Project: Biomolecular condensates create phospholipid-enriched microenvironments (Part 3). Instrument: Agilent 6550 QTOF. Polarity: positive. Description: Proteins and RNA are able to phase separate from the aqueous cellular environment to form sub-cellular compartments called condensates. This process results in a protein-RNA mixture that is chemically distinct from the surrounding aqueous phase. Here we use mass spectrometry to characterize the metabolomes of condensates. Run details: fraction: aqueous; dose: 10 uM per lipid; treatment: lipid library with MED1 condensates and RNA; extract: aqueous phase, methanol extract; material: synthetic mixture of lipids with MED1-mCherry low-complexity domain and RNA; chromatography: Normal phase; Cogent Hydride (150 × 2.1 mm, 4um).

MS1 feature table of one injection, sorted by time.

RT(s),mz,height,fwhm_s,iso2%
136,268.014,9.0e3,25,-
136,188.091,8.9e3,13,-
136,174.077,7.8e3,10,-
136,100.075,7.6e3,10,-
137,220.170,4.2e4,33,-
137,190.107,1.1e4,17,-
137,645.498,1.0e4,21,-
137,64.015,8.9e3,31,-
137,417.961,8.2e3,14,-
137,235.131,6.4e3,8,-
137,413.362,6.2e3,8,-
138,232.162,6.9e3,7,-
138,496.508,6.9e3,18,-
138,262.129,6.1e3,7,-
139,141.065,1.8e4,7,-
139,550.627,1.1e4,7,-
139,580.442,9.8e3,21,-
139,388.394,9.1e3,15,-
139,295.973,7.6e3,11,-
140,288.181,3.4e4,24,-
140,876.662,1.8e4,15,-
140,313.983,1.8e4,16,-
140,410.138,1.7e4,7,-
140,722.506,1.2e4,33,-
140,372.350,1.0e4,11,-
141,744.583,1.5e4,23,-
141,35.059,1.3e4,27,-
141,305.302,1.2e4,13,-
141,280.141,9.4e3,13,-
142,739.163,2.8e4,12,26
142,538.444,1.5e4,7,-
142,71.036,7.1e3,21,-
142,144.079,5.9e3,6,-
142,283.190,5.5e3,9,-
143,318.315,3.5e4,15,-
143,209.169,3.2e4,9,-
143,362.305,8.5e3,7,-
143,402.409,7.4e3,10,-
143,307.258,5.1e3,5,-
144,379.242,2.1e4,4,-
144,346.346,1.9e4,15,-
144,512.504,1.6e4,5,-
144,374.377,1.3e4,15,-
144,540.536,1.3e4,6,-
144,223.121,1.1e4,15,-
144,508.544,1.0e4,6,-
144,302.281,9.3e3,11,-
144,731.571,8.6e3,20,-
144,407.385,8.2e3,6,-
144,468.476,8.1e3,17,-
144,776.578,8.1e3,14,-
144,374.340,7.4e3,8,-
145,452.482,2.7e4,6,-
145,114.001,2.4e4,8,-
145,519.488,2.0e4,6,-
145,480.514,1.8e4,6,-
145,517.473,1.7e4,6,-
145,531.489,1.5e4,6,-
145,348.290,1.2e4,9,-
145,547.518,1.1e4,6,-
145,321.091,1.1e4,7,-
145,505.473,1.1e4,5,-
145,344.326,9.9e3,12,-
145,242.052,8.9e3,4,-
145,156.954,8.5e3,17,-
145,545.504,8.4e3,6,-
145,245.102,8.0e3,10,-
145,240.150,8.0e3,15,-
145,862.651,7.2e3,12,-
146,424.451,3.9e4,6,-
146,208.134,3.3e4,15,-
146,318.279,2.2e4,9,-
146,503.457,2.2e4,6,-
146,292.265,1.5e4,10,-
146,334.274,1.5e4,9,-
146,360.323,1.4e4,13,-
146,346.310,1.2e4,10,-
146,245.138,1.2e4,25,-
146,334.311,9.7e3,10,-
146,347.327,8.5e3,4,-
146,320.296,8.4e3,10,-
146,412.414,7.9e3,18,-
146,365.343,6.3e3,15,-
147,360.363,3.2e4,7,-
147,306.243,2.3e4,10,-
147,332.294,2.1e4,10,-
147,264.233,2.0e4,9,-
147,320.258,1.9e4,8,-
147,216.159,1.8e4,37,-
147,483.380,1.7e4,10,-
147,206.154,1.5e4,9,-
147,306.279,1.2e4,10,-
147,342.230,1.1e4,10,-
147,426.430,8.9e3,4,-
147,337.315,7.4e3,27,-
147,384.382,7.1e3,15,-
148,298.347,4.7e4,5,-
148,304.264,2.8e4,9,-
148,298.310,2.8e4,6,-
148,333.331,2.7e4,7,-
148,283.311,2.5e4,4,-
148,278.249,1.5e4,10,-
148,227.170,1.5e4,10,-
148,366.372,1.4e4,5,-
148,224.129,1.3e4,48,-
148,97.065,1.3e4,44,-
148,295.263,1.2e4,11,-
148,308.186,1.0e4,15,-
148,336.323,9.6e3,10,-
148,370.367,8.9e3,5,-
148,354.337,7.6e3,5,-
148,704.540,6.3e3,13,-
148,676.470,5.5e3,8,-
149,270.279,3.6e4,5,-
149,290.249,3.3e4,5,-
149,236.201,3.1e4,7,-
149,255.279,3.0e4,4,-
149,291.267,2.1e4,7,-
149,260.237,1.9e4,11,-
149,247.170,1.5e4,4,-
149,280.263,1.3e4,5,-
149,342.336,1.2e4,5,-
149,274.253,1.2e4,9,-
149,298.250,1.0e4,7,-
149,376.341,1.0e4,25,-
149,356.351,9.0e3,12,-
149,191.104,8.7e3,22,-
149,286.244,8.3e3,6,-
149,372.239,6.9e3,7,-
149,689.524,6.7e3,15,-
149,175.072,6.5e3,10,-
149,398.364,6.3e3,7,-
149,309.243,6.1e3,4,-
150,276.232,3.7e4,7,-
150,948.720,3.1e4,13,-
150,816.641,3.1e4,20,18
150,222.186,2.6e4,7,-
150,232.205,1.9e4,10,-
150,271.061,1.8e4,5,-
150,282.279,1.8e4,8,-
150,331.283,1.5e4,26,-
150,252.235,1.4e4,5,-
150,117.048,1.4e4,4,-
150,716.551,1.3e4,29,-
150,218.190,1.3e4,10,-
150,270.219,1.3e4,8,-
150,298.276,1.2e4,9,-
150,135.010,1.0e4,7,-
150,286.272,1.0e4,4,-
150,300.288,8.5e3,4,-
150,328.319,8.2e3,5,-
150,296.259,6.9e3,4,-
150,217.083,6.3e3,18,-
151,316.320,4.5e4,6,-
151,264.196,4.3e4,7,-
151,258.241,4.2e4,4,-
151,233.191,3.5e4,4,-
151,250.216,3.1e4,8,-
151,263.234,2.2e4,6,-
151,358.368,2.1e4,4,-
151,204.174,1.4e4,8,-
151,270.243,1.3e4,6,-
151,372.346,1.2e4,5,-
151,254.247,1.2e4,4,-
151,240.232,1.0e4,4,-
151,326.306,7.3e3,4,-
151,789.606,6.8e3,11,-
152,163.075,4.6e4,5,-
152,194.155,2.5e4,8,-
152,180.138,2.1e4,12,-
152,318.299,2.0e4,4,-
152,272.256,2.0e4,4,-
152,834.616,1.8e4,19,-
152,364.071,1.4e4,5,-
153,210.186,3.5e4,4,-
153,248.201,3.5e4,7,-
153,238.179,3.3e4,9,-
153,222.148,3.2e4,9,-
153,200.201,3.1e4,4,-
153,302.305,3.1e4,4,-
153,198.128,2.9e4,3,-
153,250.180,2.8e4,12,-
153,166.122,2.5e4,6,-
153,275.210,1.6e4,4,-
153,291.172,9.7e3,4,-
154,236.165,3.9e4,13,-
154,234.186,3.0e4,8,-
154,254.088,2.8e4,6,-
154,182.066,2.2e4,9,-
154,232.155,1.5e4,5,-
154,218.112,1.2e4,5,-
155,153.091,4.5e4,5,-
155,213.195,3.1e4,4,-
155,500.039,1.5e4,5,-
156,258.150,2.5e4,5,-
156,152.107,2.4e4,7,-
156,199.178,2.3e4,4,-
156,246.242,1.9e4,4,-
156,253.188,1.8e4,4,-
156,352.216,1.4e4,6,-
156,709.093,1.3e4,7,-
156,624.171,1.3e4,6,-
156,165.112,1.2e4,11,-
157,150.127,4.1e4,6,-
157,168.999,2.7e4,10,-
157,740.543,1.4e4,9,-
157,172.110,1.4e4,8,-
157,920.688,1.1e4,12,-
158,185.164,4.9e4,4,-
158,214.144,2.5e4,6,-
158,234.149,2.0e4,11,-
158,359.315,1.8e4,40,-
158,270.172,1.5e4,8,-
158,543.145,1.5e4,15,-
158,788.609,1.4e4,30,-
158,204.102,1.4e4,4,-
158,194.066,1.1e4,7,-
159,561.091,2.8e4,4,-
159,139.087,2.5e4,4,-
159,478.098,2.0e4,4,-
159,250.143,1.8e4,4,-
159,184.133,1.6e4,10,-
159,206.154,1.4e4,9,-
159,760.577,8.8e3,4,-
160,116.107,4.2e4,4,-
160,151.097,3.0e4,21,-
160,210.115,1.4e4,51,-
160,236.078,1.3e4,4,-
160,571.102,1.2e4,4,-
160,168.122,1.2e4,11,-
160,85.010,1.2e4,4,-
160,255.124,9.6e3,4,-
161,521.164,4.7e4,16,-
161,168.011,4.6e4,12,-
161,551.504,4.5e4,12,-
161,134.081,2.5e4,13,-
161,193.095,1.3e4,4,-
161,555.293,1.3e4,9,-
161,570.099,1.2e4,4,-
161,203.106,1.1e4,4,-
161,263.088,1.0e4,4,-
161,257.211,1.0e4,4,-
161,367.991,1.0e4,4,-
161,202.039,9.9e3,4,-
161,285.134,9.8e3,4,-
161,249.185,9.7e3,4,-
161,341.271,9.5e3,4,-
161,354.285,8.8e3,4,-
162,102.128,4.2e4,4,-
162,276.195,3.8e4,6,-
162,111.091,2.9e4,4,-
162,502.193,2.8e4,13,-
162,308.187,1.8e4,5,-
162,563.097,1.4e4,5,-
162,323.186,1.3e4,5,-
163,317.057,4.9e4,12,-
163,381.986,4.5e4,9,-
163,184.046,4.4e4,5,-
163,122.096,2.6e4,50,-
163,125.071,2.1e4,4,-
163,146.081,1.5e4,6,-
164,331.055,3.5e4,14,-
167,129.066,4.3e4,9,-
167,143.082,2.9e4,10,-
168,295.198,4.7e4,7,-
168,860.667,4.1e4,18,-
168,247.093,3.7e4,10,-
168,61.039,2.9e4,7,-
168,213.186,2.2e4,11,-
169,277.253,3.2e4,6,-
169,144.066,3.1e4,13,-
169,209.155,2.9e4,15,-
169,279.162,2.4e4,12,-
169,992.745,2.3e4,14,-
169,236.167,1.8e4,6,-
170,217.106,4.8e4,6,-
170,212.151,4.3e4,7,-
170,225.149,4.1e4,10,-
170,89.071,2.7e4,6,-
170,291.265,2.5e4,11,-
170,227.201,2.4e4,16,-
170,255.232,2.3e4,15,-
170,263.235,2.3e4,10,-
171,241.180,2.4e4,16,-
171,227.165,2.2e4,15,-
171,832.637,2.1e4,10,-
171,208.171,1.8e4,4,-
172,260.167,4.4e4,15,-
172,253.169,2.9e4,5,-
172,283.225,2.1e4,14,-
175,353.241,2.5e4,42,-
175,283.235,2.0e4,6,-
176,295.209,4.0e4,8,-
176,144.076,2.3e4,5,-
176,269.258,2.2e4,9,-
176,279.174,1.9e4,14,-
177,170.129,2.9e4,14,-
177,208.056,2.8e4,32,-
177,253.179,2.4e4,5,-
177,213.197,2.2e4,21,-
177,227.212,2.2e4,22,-
177,263.245,2.0e4,17,-
177,262.140,1.9e4,8,-
177,335.340,1.8e4,7,-
177,165.065,1.8e4,6,-
178,292.194,2.9e4,141,-
178,237.232,2.8e4,29,-
178,254.185,2.8e4,27,-
178,209.167,2.7e4,29,-
178,901.238,2.3e4,80,-
178,208.181,2.1e4,25,-
178,307.213,1.8e4,23,-
179,238.156,2.3e4,21,-
179,280.217,2.0e4,16,-
180,351.233,2.5e4,51,-
181,260.176,4.8e4,28,-
181,790.591,4.7e4,29,-
181,532.132,4.7e4,22,-
182,223.216,3.8e4,28,-
184,905.697,2.4e4,15,-
184,403.095,2.0e4,17,-
186,236.107,2.3e4,27,-
187,314.229,4.7e4,20,-
187,904.694,4.4e4,24,-
188,122.107,2.0e4,22,-
189,266.222,3.6e4,29,-
189,177.098,2.3e4,28,-
193,876.663,2.3e4,13,-
197,235.189,2.1e4,27,-
201,295.205,3.2e4,4,-
203,247.103,4.9e4,28,-
204,121.051,2.0e4,13,-
206,266.212,3.5e4,100,-
206,834.617,3.4e4,38,-
206,236.100,2.0e4,4,-
206,254.177,2.0e4,12,-
207,260.166,4.7e4,204,-
207,206.105,2.9e4,9,-
207,307.204,1.9e4,11,-
207,241.219,1.8e4,6,-
209,112.063,4.0e4,16,-
210,948.720,4.4e4,26,-
210,291.264,2.1e4,12,-
213,208.047,2.2e4,33,-
214,177.088,2.2e4,97,-
220,220.170,4.7e4,95,-
222,920.689,2.0e4,12,-
228,60.044,4.5e4,416,-
230,127.015,2.7e4,10,-
231,878.642,2.6e4,24,-
232,149.010,2.4e4,16,-
236,196.047,3.0e4,22,-
238,122.096,2.1e4,29,-
240,992.746,3.7e4,27,-
241,247.129,2.7e4,11,-
241,149.022,2.2e4,46,-
244,415.212,2.1e4,35,-
246,227.199,1.9e4,10,-
249,402.270,4.4e4,22,-
255,296.107,3.9e4,294,-
255,194.103,2.3e4,7,-
255,901.237,1.8e4,6,-
260,129.067,4.7e4,293,-
261,931.194,1.9e4,7,-
261,774.590,1.9e4,26,-
264,190.091,3.0e4,136,-
264,198.149,2.1e4,52,-
264,291.263,1.8e4,23,-
267,236.096,2.4e4,128,-
271,208.170,2.0e4,55,-
275,470.159,3.5e4,27,-
275,1036.772,3.1e4,30,-
275,122.096,2.0e4,24,-
277,349.184,2.6e4,14,-
278,346.235,2.8e4,17,-
291,446.296,3.6e4,25,-
299,149.023,1.9e4,19,-
318,1080.798,3.6e4,25,-
318,549.417,2.9e4,19,-
318,390.260,1.9e4,8,-
320,371.228,3.3e4,17,-
328,368.255,1.8e4,14,-
328,89.070,1.7e4,12,-
331,376.172,2.5e4,10,-
335,490.323,2.7e4,13,-
345,235.180,3.8e4,140,-
348,1124.824,4.4e4,14,-
350,350.059,3.4e4,181,-
351,277.140,3.0e4,11,-
352,516.302,2.4e4,10,-
356,557.415,2.7e4,11,-
356,1096.793,2.1e4,6,-
369,1168.851,3.6e4,13,-
371,534.348,1.8e4,4,-
379,208.170,3.0e4,234,-
380,579.428,4.0e4,14,-
382,560.328,3.6e4,11,-
384,210.080,3.1e4,6,-
387,190.090,2.1e4,96,-
390,1212.876,2.8e4,9,-
